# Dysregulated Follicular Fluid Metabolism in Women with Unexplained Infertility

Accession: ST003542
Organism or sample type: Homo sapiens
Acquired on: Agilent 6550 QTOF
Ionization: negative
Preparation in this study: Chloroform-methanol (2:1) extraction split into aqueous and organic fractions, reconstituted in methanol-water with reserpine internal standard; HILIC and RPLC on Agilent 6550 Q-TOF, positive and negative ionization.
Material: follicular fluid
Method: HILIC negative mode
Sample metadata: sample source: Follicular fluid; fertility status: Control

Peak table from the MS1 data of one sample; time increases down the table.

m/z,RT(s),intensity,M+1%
416.9916,1245,1.2e3,-
446.9918,1245,1.2e3,-
652.9951,1245,1.2e3,-
448.9837,1245,1.1e3,-
548.9913,1245,1.1e3,-
478.9908,1245,1.1e3,-
742.9992,1245,1.1e3,-
474.9912,1245,1.1e3,-
362.9848,1245,1.1e3,-
969.0078,1245,1.1e3,-
761.0011,1245,1.1e3,-
460.9818,1245,1.1e3,-
714.9980,1245,9.8e2,-
312.9847,1245,9.2e2,-
436.9874,1245,9.0e2,-
290.9811,1246,1.6e3,-
402.9850,1246,1.3e3,-
610.9930,1246,1.3e3,-
236.9745,1246,1.3e3,-
442.9881,1246,1.2e3,-
380.9841,1246,1.2e3,-
620.9980,1246,1.2e3,-
869.0051,1246,1.2e3,-
913.0081,1246,1.2e3,-
734.9976,1246,1.1e3,-
680.9971,1246,1.1e3,-
664.9961,1246,1.1e3,-
813.0044,1246,1.1e3,-
153.9875,1246,1.1e3,-
676.9977,1246,1.0e3,-
608.9928,1246,1.0e3,-
384.9875,1246,9.6e2,-
360.9886,1246,9.5e2,-
426.9917,1246,9.4e2,-
488.9832,1246,9.1e2,-
235.9883,1246,8.8e2,-
424.9854,1246,8.4e2,-
888.0093,1246,8.0e2,-
518.9935,1246,8.0e2,-
978.0191,1246,7.8e2,-
266.9816,1248,1.5e3,-
646.9888,1248,1.3e3,-
997.0144,1248,1.3e3,-
831.0036,1248,1.3e3,-
754.9930,1248,1.2e3,-
983.0119,1248,1.2e3,-
794.9995,1248,1.2e3,66
801.0046,1248,1.2e3,-
957.0101,1248,1.1e3,-
544.9906,1248,1.1e3,-
877.0098,1248,1.1e3,-
668.9995,1248,1.1e3,-
951.0095,1248,1.1e3,-
889.0119,1248,1.0e3,-
783.0020,1248,1.0e3,-
572.9903,1248,1.0e3,-
899.0067,1248,1.0e3,-
712.9952,1248,1.0e3,-
394.9846,1248,9.6e2,-
418.9763,1248,9.5e2,-
570.9964,1248,9.3e2,-
410.9878,1248,8.8e2,-
358.9817,1248,7.8e2,-
218.9819,1251,1.4e3,-
516.9892,1251,1.3e3,-
672.9922,1251,1.2e3,-
682.9291,1251,1.2e3,-
792.9974,1251,1.1e3,-
961.0105,1251,1.1e3,-
917.0082,1251,1.1e3,-
510.9955,1251,1.1e3,-
935.0146,1251,1.1e3,-
586.9913,1251,1.1e3,-
849.0050,1251,1.1e3,-
829.0052,1251,1.1e3,-
450.9837,1251,1.1e3,-
815.0043,1251,1.1e3,-
733.0017,1251,1.1e3,-
843.0094,1251,1.0e3,-
777.0015,1251,1.0e3,-
315.9974,1251,1.0e3,-
574.9986,1251,9.8e2,-
604.9980,1251,9.6e2,-
992.0204,1251,8.5e2,-
600.9961,1251,8.4e2,-
893.0020,1254,1.3e3,-
979.0160,1254,1.3e3,-
987.0092,1254,1.2e3,-
851.0060,1254,1.2e3,-
361.0931,1254,1.2e3,-
282.9932,1254,1.2e3,-
804.9998,1254,1.1e3,-
328.9835,1254,1.1e3,-
933.0111,1254,1.1e3,-
470.9846,1254,1.1e3,-
811.0025,1254,1.1e3,-
841.0073,1254,1.1e3,-
973.0201,1254,1.1e3,-
891.0032,1254,1.1e3,-
871.0063,1254,1.1e3,-
